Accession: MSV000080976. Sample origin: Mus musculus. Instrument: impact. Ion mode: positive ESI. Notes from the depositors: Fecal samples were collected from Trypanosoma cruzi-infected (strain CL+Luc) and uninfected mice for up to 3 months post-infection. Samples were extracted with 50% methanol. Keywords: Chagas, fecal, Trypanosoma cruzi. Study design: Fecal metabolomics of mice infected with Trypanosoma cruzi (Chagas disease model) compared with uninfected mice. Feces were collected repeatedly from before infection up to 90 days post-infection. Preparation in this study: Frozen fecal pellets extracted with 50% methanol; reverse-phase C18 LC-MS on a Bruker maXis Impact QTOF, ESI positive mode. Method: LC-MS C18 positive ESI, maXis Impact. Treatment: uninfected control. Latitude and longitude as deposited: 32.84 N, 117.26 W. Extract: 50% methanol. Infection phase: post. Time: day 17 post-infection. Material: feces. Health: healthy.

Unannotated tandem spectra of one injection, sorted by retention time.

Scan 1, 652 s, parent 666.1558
117.095 342
175.136 316
186.127 197
233.177 165
380.250 218
389.253 349
409.268 311
438.292 328
438.792 160
447.295 527
467.311 291
496.331 224
505.337 546
525.352 195
563.378 417
621.420 460
648.110 200
648.442 187
662.786 619
663.121 999
663.456 645
663.789 319

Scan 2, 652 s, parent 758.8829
99.086 514
115.080 362
117.096 999
133.090 376
157.127 595
175.136 640
233.178 485
389.253 373
432.273 380
438.289 398
447.295 622
461.293 455
490.315 398
505.335 464
519.335 400
548.357 439
563.378 394
621.419 543
679.463 405
725.472 397
737.504 455
755.505 480

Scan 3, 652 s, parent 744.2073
99.085 498
115.080 444
117.095 999
157.126 638
175.137 939
186.127 447
233.178 571
389.253 372
439.280 460
447.296 638
468.301 408
497.323 406
505.337 489
563.378 421
621.418 506
679.462 532
737.501 503
739.480 439
740.495 554
740.833 546
741.170 690
741.501 425

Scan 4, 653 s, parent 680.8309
117.095 999
175.136 766
375.237 542
380.247 463
389.253 736
402.261 490
409.268 475
431.281 613
433.278 824
438.289 578
447.294 903
460.301 635
467.309 586
489.324 619
491.321 693
505.335 909
518.346 482
549.361 628
563.376 826
607.403 729
621.418 898
665.446 846

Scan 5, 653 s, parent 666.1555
117.095 623
157.125 281
175.137 412
186.127 287
233.178 282
380.248 451
389.252 772
409.268 630
409.770 310
438.290 626
438.792 307
447.294 999
467.310 535
467.812 302
496.331 544
505.336 935
525.351 360
563.377 756
621.416 858
662.784 521
663.121 766
663.452 514

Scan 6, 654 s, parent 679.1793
117.095 772
175.137 614
375.238 579
380.248 520
389.252 685
402.261 599
409.270 620
431.281 752
433.279 789
438.290 621
447.295 999
460.303 696
467.311 616
489.323 740
491.321 634
505.336 865
518.344 492
549.361 597
563.377 688
607.404 549
621.420 781
665.445 813

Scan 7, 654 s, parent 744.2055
99.085 431
117.095 999
157.127 375
175.136 666
233.178 429
389.253 400
438.289 348
439.282 372
447.293 433
468.302 494
497.320 363
505.334 491
526.341 400
563.377 503
621.418 334
679.461 447
681.443 372
737.504 411
739.481 372
740.494 366
740.833 367
741.166 323

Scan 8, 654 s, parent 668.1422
117.095 597
157.107 282
175.137 438
186.128 304
313.200 301
351.227 296
380.248 564
389.253 732
409.268 751
409.772 313
438.289 730
438.792 404
447.294 999
467.310 732
467.812 356
496.333 552
496.833 340
505.334 735
525.352 443
563.378 671
621.418 824
622.423 279

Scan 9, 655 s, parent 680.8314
117.096 999
175.137 625
375.237 603
380.248 450
389.254 813
402.261 539
409.270 618
431.281 696
433.279 919
438.289 604
447.294 997
460.303 689
467.310 646
489.323 697
491.320 757
505.335 911
518.344 463
549.360 657
563.377 780
607.403 844
621.419 891
665.446 868

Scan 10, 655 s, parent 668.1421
117.095 485
175.136 408
186.127 301
313.200 339
351.227 288
371.242 275
380.248 587
389.252 635
409.270 725
409.770 326
438.291 810
438.792 353
447.294 999
467.311 628
467.813 342
496.332 540
496.833 283
505.336 668
525.354 378
563.377 676
621.418 734
622.424 308

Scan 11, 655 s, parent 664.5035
117.095 495
175.136 438
233.177 269
313.201 292
331.211 296
371.243 269
380.248 520
389.252 725
409.269 716
438.290 714
438.793 336
447.294 999
467.311 673
467.812 275
496.332 491
496.835 294
505.337 888
525.353 418
554.373 275
563.377 819
621.419 888
662.785 311

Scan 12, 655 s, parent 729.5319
115.080 390
117.096 999
157.126 589
175.137 862
233.177 539
389.254 470
405.247 421
409.270 404
417.268 365
446.286 436
447.295 605
463.291 381
467.309 363
475.308 474
504.329 432
505.335 601
563.376 546
621.419 480
679.460 616
695.455 451
726.160 529
726.493 690

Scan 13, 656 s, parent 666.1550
117.096 586
175.137 419
313.203 232
331.214 238
371.243 266
380.249 459
389.254 679
409.270 562
409.772 286
438.291 644
438.794 296
447.295 999
448.301 248
467.312 611
467.813 264
496.334 437
496.835 248
505.336 868
525.355 350
563.379 814
621.421 861
622.424 285

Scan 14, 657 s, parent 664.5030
117.096 495
175.137 460
186.128 271
313.201 305
331.212 273
351.230 280
380.249 534
389.253 782
409.270 686
409.772 318
438.292 754
438.794 326
447.295 999
467.312 611
467.815 319
496.333 550
496.835 264
505.337 872
525.354 398
563.378 783
621.420 889
622.425 269

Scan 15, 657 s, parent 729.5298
115.080 447
117.096 999
157.126 619
175.137 958
389.254 552
405.248 474
409.270 466
417.268 456
438.291 573
446.289 599
447.296 680
467.312 525
475.309 611
504.330 504
505.336 692
533.350 482
563.377 620
579.373 445
621.419 678
637.416 448
679.464 688
695.458 539

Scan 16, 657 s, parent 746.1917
117.096 766
175.137 692
381.241 626
389.254 745
409.270 663
410.261 778
438.289 620
439.283 811
447.296 851
449.274 556
467.312 641
468.304 999
496.332 627
497.324 849
505.336 814
526.345 767
555.367 550
563.379 646
621.421 730
679.462 632
737.504 750
739.485 555

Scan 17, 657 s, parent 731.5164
117.096 817
175.137 712
380.248 659
388.247 615
389.255 690
405.248 663
409.271 687
417.267 746
438.290 757
446.288 834
447.295 999
453.296 571
467.313 636
475.309 935
496.333 577
504.330 846
505.336 939
533.351 664
562.372 564
563.379 777
621.421 656
679.461 778

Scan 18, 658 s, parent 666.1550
117.096 534
157.126 260
175.137 440
186.129 263
313.202 265
331.212 259
380.249 442
389.253 742
409.270 628
409.772 257
438.291 597
438.793 270
447.295 999
467.312 590
467.814 284
496.331 467
505.336 933
525.353 363
563.379 798
564.381 252
621.421 858
622.423 282

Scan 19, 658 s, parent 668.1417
117.096 511
175.137 386
186.129 300
313.202 336
371.244 302
380.249 608
389.253 803
409.270 815
409.772 326
438.291 871
438.792 401
447.295 999
467.311 725
467.814 398
496.333 625
496.834 358
505.337 840
525.353 487
554.376 318
563.378 767
621.420 892
622.424 302

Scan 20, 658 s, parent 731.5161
99.086 505
117.095 777
175.137 570
380.249 479
388.246 547
389.254 769
405.247 528
409.268 646
417.267 812
438.291 736
446.287 848
447.294 999
467.311 625
475.310 848
496.334 553
504.330 817
505.336 835
533.350 646
563.379 765
621.420 671
679.465 730
695.456 572

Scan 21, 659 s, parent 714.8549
117.096 999
157.127 599
175.137 978
389.254 659
419.263 836
424.275 678
438.290 583
447.294 891
453.296 740
467.314 588
477.309 801
482.318 715
505.335 794
563.379 675
621.421 666
667.458 643
667.794 616
679.462 889
709.476 777
711.485 675
711.819 877
712.151 619

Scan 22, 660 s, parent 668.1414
117.095 495
175.137 367
186.128 291
313.201 304
351.228 323
380.248 592
389.253 798
409.269 783
409.771 352
438.290 817
438.792 440
447.295 999
467.311 800
467.812 384
496.332 621
496.835 366
505.336 827
525.352 473
554.375 312
563.378 766
621.419 798
622.422 336

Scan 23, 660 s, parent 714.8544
117.096 999
157.126 476
175.136 663
389.253 475
395.254 509
409.269 497
419.262 694
424.276 527
438.289 553
447.295 832
453.296 527
467.310 497
477.304 547
482.318 561
505.335 724
511.338 633
563.379 603
593.387 489
621.419 719
651.429 595
679.461 732
709.473 654

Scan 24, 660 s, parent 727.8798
117.096 999
175.137 704
233.178 500
389.252 617
405.248 491
409.269 520
417.268 522
438.290 656
446.289 657
447.294 835
463.288 443
467.311 528
475.308 784
504.329 634
505.334 788
533.349 505
563.376 601
621.419 626
679.461 596
695.454 533
725.489 504
726.157 460

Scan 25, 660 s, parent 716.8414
117.095 831
175.137 560
380.247 554
389.253 819
395.254 734
409.269 813
419.263 689
424.274 876
438.289 805
447.295 964
453.295 902
467.311 782
477.305 670
482.316 999
496.332 688
505.336 774
511.337 874
563.379 688
621.420 657
651.428 606
679.461 902
709.472 832

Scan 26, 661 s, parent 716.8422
117.096 803
175.136 549
380.247 538
389.253 695
395.253 674
409.269 714
419.264 624
424.275 763
438.290 797
447.295 893
453.295 999
467.310 764
482.316 782
505.335 837
511.337 698
540.357 560
563.377 693
593.388 547
621.419 670
651.429 566
679.460 905
709.471 597

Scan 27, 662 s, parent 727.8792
117.095 931
175.136 816
389.253 729
405.249 619
409.269 896
417.267 662
438.291 583
446.288 799
447.294 999
463.290 534
467.311 716
475.308 731
496.333 555
504.328 797
505.336 815
533.350 704
563.374 699
621.419 751
637.413 580
679.460 758
695.456 679
725.819 567

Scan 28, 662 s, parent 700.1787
99.085 286
117.095 514
175.136 312
389.252 350
409.271 264
431.281 299
438.290 259
447.293 403
491.321 249
505.333 369
549.360 247
563.378 290
607.400 236
621.417 329
665.444 273
679.456 252
682.130 324
682.464 282
696.808 546
697.143 999
697.474 534
697.809 322

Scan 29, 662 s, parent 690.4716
117.096 39
175.135 35
389.249 27
447.287 25
505.334 25
667.456 904
667.792 999
668.126 662
668.461 300
668.797 112
669.127 41
671.197 40
671.442 28
686.803 342
687.140 578
687.473 491
687.804 196
687.972 35
688.141 103
688.224 34
688.472 71
688.728 33

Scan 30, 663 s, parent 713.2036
117.095 999
175.136 593
389.252 613
395.254 563
409.270 701
419.263 739
424.274 716
438.289 662
447.294 832
453.296 827
467.312 641
477.305 589
482.316 745
505.335 654
511.336 540
540.357 622
563.377 731
593.388 549
621.418 754
651.430 594
679.460 834
709.472 708

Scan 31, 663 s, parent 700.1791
117.095 690
175.137 619
233.178 399
375.238 508
389.251 500
409.269 448
431.282 482
433.278 561
438.292 400
447.295 650
460.301 584
467.309 616
489.324 513
491.319 495
505.333 469
563.375 450
607.402 431
621.421 551
679.461 526
696.806 474
697.146 999
697.475 569

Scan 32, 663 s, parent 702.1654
117.095 907
175.136 666
375.236 629
380.247 595
389.251 638
402.261 867
409.270 790
431.282 999
433.277 605
438.292 883
447.294 974
460.303 787
467.311 819
489.323 862
496.333 640
505.335 746
518.346 642
563.378 646
621.418 756
665.444 699
679.460 740
682.469 553

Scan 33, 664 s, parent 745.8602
99.085 374
117.096 999
157.127 382
175.137 720
233.179 385
380.245 463
381.238 362
389.252 524
409.268 465
438.290 500
439.281 449
447.296 523
467.311 487
468.306 418
496.330 446
497.321 355
505.334 594
526.346 369
563.379 552
621.416 430
679.456 443
737.505 527

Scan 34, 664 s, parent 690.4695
117.096 57
175.137 51
375.236 27
447.291 30
460.302 29
467.315 26
505.334 29
667.458 575
667.790 619
668.127 411
668.460 241
668.795 77
671.193 29
686.804 594
687.138 999
687.474 734
687.808 338
687.972 36
688.140 147
688.216 28
688.475 101
688.726 29

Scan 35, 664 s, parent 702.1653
117.096 930
375.236 579
380.249 528
389.253 681
402.262 766
409.272 760
431.283 935
433.280 787
438.290 941
447.296 999
460.302 847
467.310 734
489.324 779
491.320 696
496.332 593
505.336 751
518.345 566
563.378 810
607.403 559
621.420 771
665.446 641
679.462 827

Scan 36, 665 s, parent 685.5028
117.095 110
175.136 82
380.249 75
389.253 117
409.271 84
409.771 68
438.291 110
447.294 140
467.312 94
505.336 117
563.378 107
621.417 101
667.458 270
667.791 208
668.127 80
679.459 122
682.132 553
682.204 99
682.466 999
682.802 580
683.137 261
683.468 98

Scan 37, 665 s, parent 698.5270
117.096 872
175.137 790
375.238 610
389.253 809
402.263 683
409.269 759
431.282 957
433.279 848
438.290 887
447.295 956
460.302 999
467.313 723
489.322 826
491.320 629
496.330 607
505.337 843
518.345 616
549.361 615
563.378 687
621.420 783
665.448 676
679.461 999

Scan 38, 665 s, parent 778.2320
99.085 546
117.096 999
157.126 646
175.137 946
186.127 349
233.177 438
389.253 309
447.293 437
461.295 397
467.313 336
468.304 315
490.313 386
519.335 360
548.358 322
563.379 475
621.416 392
679.461 436
725.474 372
737.505 387
774.521 416
774.856 552
775.192 472

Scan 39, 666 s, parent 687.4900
117.096 326
175.136 281
313.203 191
380.249 270
389.253 402
409.268 392
409.771 208
438.290 428
438.791 186
447.294 487
467.312 592
467.812 205
496.334 334
505.334 369
525.353 260
563.379 385
621.420 367
667.459 825
667.791 999
668.127 609
668.465 189
679.461 433

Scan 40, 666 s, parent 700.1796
117.096 999
175.137 736
375.238 584
389.253 767
402.264 680
409.270 621
431.284 804
433.279 895
438.291 705
447.295 957
460.302 838
467.312 781
489.324 697
491.321 824
496.334 573
505.336 885
549.363 682
563.378 817
607.406 722
621.421 843
665.445 791
679.464 860

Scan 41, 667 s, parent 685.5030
117.096 255
175.137 269
380.250 194
389.254 350
409.271 316
438.291 315
438.792 184
447.295 451
467.311 364
496.332 249
505.336 415
525.354 184
563.379 368
621.421 383
667.458 236
667.793 206
679.463 420
680.469 174
682.133 466
682.466 999
682.803 512
683.139 252

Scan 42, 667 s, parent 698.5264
117.096 999
175.137 762
375.238 526
389.252 702
402.262 779
409.270 718
431.283 893
433.278 785
438.291 828
447.294 909
460.304 857
467.312 697
489.324 820
491.323 697
505.336 750
518.346 556
549.362 530
563.379 757
607.405 598
621.419 671
665.446 763
679.463 790

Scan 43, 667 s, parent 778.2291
99.085 393
117.095 999
157.127 500
175.138 717
233.177 315
377.218 317
389.252 338
409.270 392
432.274 438
438.289 348
447.293 390
461.297 421
467.311 344
490.318 354
493.302 336
505.338 363
519.335 401
563.379 356
621.424 368
679.464 445
737.503 479
774.859 316

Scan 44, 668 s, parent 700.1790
117.096 990
175.137 614
375.238 607
389.254 726
402.262 781
409.269 567
431.283 714
433.279 843
438.290 783
447.295 999
460.305 890
467.312 638
489.324 677
491.320 791
505.337 865
518.345 504
549.363 658
563.379 760
607.405 639
621.423 828
665.448 701
679.461 792

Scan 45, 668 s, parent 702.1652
117.096 804
375.239 585
380.249 594
389.253 715
402.262 878
409.271 786
431.283 893
433.279 859
438.291 999
447.295 945
460.305 976
467.312 791
489.323 804
491.322 658
496.331 771
505.336 783
518.346 674
563.378 741
607.406 710
621.420 806
665.445 828
679.462 964

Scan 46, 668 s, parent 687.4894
117.096 537
175.137 430
351.229 379
371.244 321
380.250 675
389.254 720
409.269 892
409.771 371
438.292 926
438.793 504
447.295 999
467.312 853
467.813 417
496.333 720
496.836 433
505.337 794
525.352 471
554.377 338
563.379 620
621.421 848
667.794 399
679.462 812

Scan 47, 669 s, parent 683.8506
117.096 541
175.137 421
351.228 317
380.249 536
389.254 778
409.270 735
409.771 387
438.291 868
438.793 366
447.295 999
467.311 809
467.813 404
496.334 673
496.835 335
505.337 800
525.354 475
554.375 343
563.379 803
621.420 803
679.462 999
680.467 437
682.134 522

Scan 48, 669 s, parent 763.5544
99.085 417
115.080 406
117.095 999
157.127 504
175.137 684
233.179 428
389.253 379
410.261 368
439.282 440
447.294 491
449.275 325
467.310 369
468.304 365
497.324 524
505.335 463
526.347 431
555.368 325
563.383 326
679.463 397
737.503 482
739.485 345
760.178 317

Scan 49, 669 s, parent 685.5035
117.096 673
175.137 554
313.201 295
380.249 499
389.253 724
409.269 694
438.292 684
438.791 360
447.295 999
467.310 710
467.813 429
496.333 623
496.832 329
505.335 870
525.353 393
554.374 280
563.378 855
564.383 274
621.419 825
679.461 946
680.466 326
682.465 378

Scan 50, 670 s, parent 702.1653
117.095 698
175.137 580
373.242 565
375.237 572
389.252 762
402.261 810
409.270 864
431.282 947
433.279 745
438.290 810
447.295 878
460.303 999
467.313 800
489.322 865
491.319 638
496.331 576
505.336 740
518.345 717
563.378 686
621.419 732
665.445 748
679.462 902

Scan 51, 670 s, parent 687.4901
117.095 543
175.136 415
186.128 402
351.228 329
380.248 613
389.253 799
409.269 822
409.771 375
438.290 909
438.792 433
447.295 987
467.311 883
467.811 461
496.331 746
496.832 380
505.336 817
525.354 528
554.373 381
563.377 781
621.419 800
679.461 999
680.465 362

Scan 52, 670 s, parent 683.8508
117.096 589
175.137 443
186.128 361
371.242 307
380.248 603
389.254 715
409.270 747
409.772 340
438.291 858
438.793 420
447.294 999
467.311 779
467.813 376
496.331 633
496.834 310
505.335 840
525.351 544
554.372 354
563.376 791
621.420 858
679.461 962
680.464 350

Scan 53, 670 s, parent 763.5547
99.085 592
115.080 432
117.096 999
157.126 614
175.137 740
233.178 466
389.255 440
409.270 435
410.260 522
439.280 460
447.296 630
449.274 413
467.310 425
468.304 638
496.330 446
497.322 503
505.335 481
526.345 496
563.374 424
621.418 500
679.462 583
737.501 514

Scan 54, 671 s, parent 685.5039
117.095 609
175.136 406
233.177 278
380.247 469
389.252 694
409.268 563
409.769 318
438.288 738
438.790 288
447.293 999
467.310 670
467.811 326
496.331 530
496.834 322
505.334 908
525.350 384
554.372 284
563.376 830
621.417 834
622.420 270
679.459 987
680.463 344

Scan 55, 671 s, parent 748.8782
99.085 457
117.095 999
157.126 632
175.136 742
186.128 441
233.177 531
389.252 561
405.246 521
409.269 464
417.267 525
446.286 578
447.293 618
475.306 477
505.334 618
533.349 461
562.371 496
563.375 482
621.416 470
679.458 547
695.452 456
701.815 455
737.502 475

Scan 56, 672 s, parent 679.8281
99.085 330
115.080 273
117.095 780
157.108 261
157.126 345
175.136 655
186.128 288
233.177 484
351.226 257
371.242 286
380.248 433
389.253 752
409.268 624
438.289 575
438.792 273
447.293 998
467.310 596
496.330 484
505.334 999
525.352 370
563.377 885
621.417 872

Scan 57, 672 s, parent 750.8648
99.085 644
117.095 999
157.125 633
175.136 817
380.247 692
388.245 785
389.251 704
409.268 817
417.267 829
438.291 839
446.289 897
447.293 847
467.309 805
475.308 961
496.333 764
504.327 743
505.333 819
533.348 963
563.375 782
621.418 751
679.458 905
737.504 805

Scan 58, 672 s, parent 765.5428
117.095 787
157.126 677
175.136 683
380.247 713
381.238 640
389.251 713
409.267 665
410.258 736
438.288 731
439.280 880
447.292 895
467.307 714
468.298 999
496.332 684
497.322 907
505.333 715
526.341 891
555.364 802
584.384 739
621.417 677
679.461 759
737.499 863

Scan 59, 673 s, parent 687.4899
117.095 567
175.136 392
313.201 358
351.227 360
380.248 601
389.252 769
409.269 881
409.770 386
438.289 894
438.791 451
447.294 999
467.311 861
467.812 452
496.330 752
496.832 397
505.335 825
525.353 520
554.373 407
563.377 653
621.418 817
679.460 921
680.463 405

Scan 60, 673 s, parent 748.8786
117.095 999
157.126 611
175.136 886
233.178 494
388.245 492
389.252 585
405.247 483
417.266 654
438.289 478
446.288 624
447.294 728
463.290 497
475.307 694
496.331 476
504.326 662
505.334 751
533.348 496
563.374 586
621.417 562
637.413 481
679.461 586
737.504 637
